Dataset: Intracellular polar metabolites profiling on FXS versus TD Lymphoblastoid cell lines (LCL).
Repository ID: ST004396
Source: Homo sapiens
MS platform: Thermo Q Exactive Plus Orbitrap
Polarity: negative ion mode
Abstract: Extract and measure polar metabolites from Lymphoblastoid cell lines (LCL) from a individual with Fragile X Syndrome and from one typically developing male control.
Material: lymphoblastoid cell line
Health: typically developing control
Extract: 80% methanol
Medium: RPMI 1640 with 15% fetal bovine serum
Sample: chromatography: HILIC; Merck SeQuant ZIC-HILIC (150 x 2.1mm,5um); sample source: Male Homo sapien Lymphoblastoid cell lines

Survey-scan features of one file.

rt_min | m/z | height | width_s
1.47 | 139.014 | 5.0e4 | 26
1.47 | 178.073 | 4.5e4 | 26
1.47 | 73.016 | 4.4e4 | 29
1.49 | 117.020 | 1.3e5 | 7
1.49 | 154.061 | 6.6e4 | 39
1.49 | 141.066 | 6.0e4 | 33
1.49 | 187.073 | 5.1e4 | 7
1.49 | 137.054 | 4.7e4 | 20
1.56 | 173.118 | 5.4e4 | 38
1.59 | 126.904 | 5.8e4 | 68
1.59 | 168.049 | 4.8e4 | 35
1.59 | 99.044 | 4.5e4 | 106
1.61 | 139.975 | 4.4e4 | 63
1.64 | 191.093 | 1.0e5 | 65
1.64 | 211.073 | 8.1e4 | 19
1.64 | 205.073 | 7.6e4 | 19
1.64 | 149.035 | 5.8e4 | 16
1.64 | 220.084 | 4.9e4 | 8
1.64 | 178.073 | 4.8e4 | 12
1.64 | 151.070 | 4.8e4 | 12
1.64 | 215.093 | 4.7e4 | 16
1.66 | 137.046 | 1.0e5 | 10
1.66 | 230.105 | 9.3e4 | 4
1.66 | 199.073 | 8.8e4 | 16
1.66 | 201.089 | 7.1e4 | 16
1.66 | 182.047 | 6.1e4 | 16
1.66 | 158.054 | 6.0e4 | 16
1.66 | 172.070 | 5.9e4 | 19
1.66 | 188.939 | 5.8e4 | 76
1.66 | 143.035 | 5.5e4 | 13
1.66 | 180.041 | 5.1e4 | 63
1.66 | 269.116 | 4.7e4 | 7
1.66 | 120.995 | 4.7e4 | 25
1.66 | 199.097 | 4.5e4 | 80
1.66 | 127.039 | 4.4e4 | 23
1.66 | 137.054 | 4.3e4 | 9
1.71 | 190.062 | 5.1e4 | 10
1.71 | 113.023 | 4.7e4 | 80
1.73 | 147.030 | 8.7e4 | 15
1.73 | 136.014 | 4.6e4 | 7
1.78 | 99.080 | 6.6e4 | 81
1.81 | 134.894 | 8.0e4 | 14
1.83 | 747.520 | 2.6e5 | 10
1.83 | 913.582 | 8.1e4 | 6
1.83 | 121.003 | 4.3e4 | 17
1.85 | 788.549 | 3.5e5 | 7
1.85 | 836.547 | 3.3e5 | 9
1.85 | 489.278 | 2.5e5 | 9
1.85 | 883.537 | 2.1e5 | 10
1.85 | 834.532 | 2.0e5 | 12
1.85 | 838.562 | 1.9e5 | 10
1.85 | 911.567 | 1.3e5 | 9
1.85 | 810.532 | 1.2e5 | 7
1.85 | 786.532 | 9.9e4 | 6
1.85 | 465.305 | 9.2e4 | 7
1.85 | 418.271 | 9.1e4 | 6
1.85 | 433.141 | 7.6e4 | 9
1.85 | 773.536 | 7.5e4 | 10
1.85 | 416.762 | 7.1e4 | 8
1.85 | 98.397 | 5.5e4 | 7
1.85 | 507.370 | 4.4e4 | 9
1.86 | 421.228 | 1.7e5 | 7
1.86 | 547.284 | 1.5e5 | 9
1.86 | 412.967 | 1.1e5 | 9
1.86 | 405.769 | 5.7e4 | 5
1.86 | 462.964 | 4.7e4 | 9
1.86 | 337.204 | 4.7e4 | 21
1.86 | 392.762 | 4.5e4 | 9
1.88 | 165.040 | 3.5e5 | 13
1.88 | 362.970 | 3.1e5 | 7
1.88 | 318.980 | 2.9e5 | 6
1.88 | 268.984 | 1.8e5 | 6
1.88 | 313.079 | 1.8e5 | 10
1.88 | 393.769 | 1.7e5 | 10
1.88 | 564.345 | 1.5e5 | 7
1.88 | 333.171 | 1.3e5 | 11
1.88 | 760.516 | 1.2e5 | 7
1.88 | 417.769 | 1.0e5 | 10
1.88 | 368.977 | 9.3e4 | 7
1.88 | 857.520 | 7.4e4 | 6
1.88 | 772.529 | 6.8e4 | 7
1.88 | 307.195 | 5.4e4 | 16
1.88 | 183.010 | 5.2e4 | 7
1.88 | 277.185 | 1.3e5 | 27
1.88 | 309.153 | 1.0e5 | 14
1.88 | 580.340 | 7.4e4 | 10
1.88 | 404.761 | 5.7e4 | 6
1.88 | 321.211 | 4.3e4 | 12
1.90 | 748.529 | 3.1e5 | 14
1.90 | 790.542 | 2.5e5 | 16
1.90 | 764.526 | 2.5e5 | 13
1.90 | 746.515 | 1.4e5 | 13
1.90 | 762.508 | 1.0e5 | 7
1.90 | 223.028 | 1.0e5 | 14
1.90 | 774.545 | 9.4e4 | 10
1.90 | 312.973 | 7.3e4 | 7
1.90 | 185.046 | 6.9e4 | 17
1.90 | 393.264 | 4.6e4 | 6
1.90 | 240.059 | 4.4e4 | 7
1.91 | 239.060 | 3.2e5 | 13
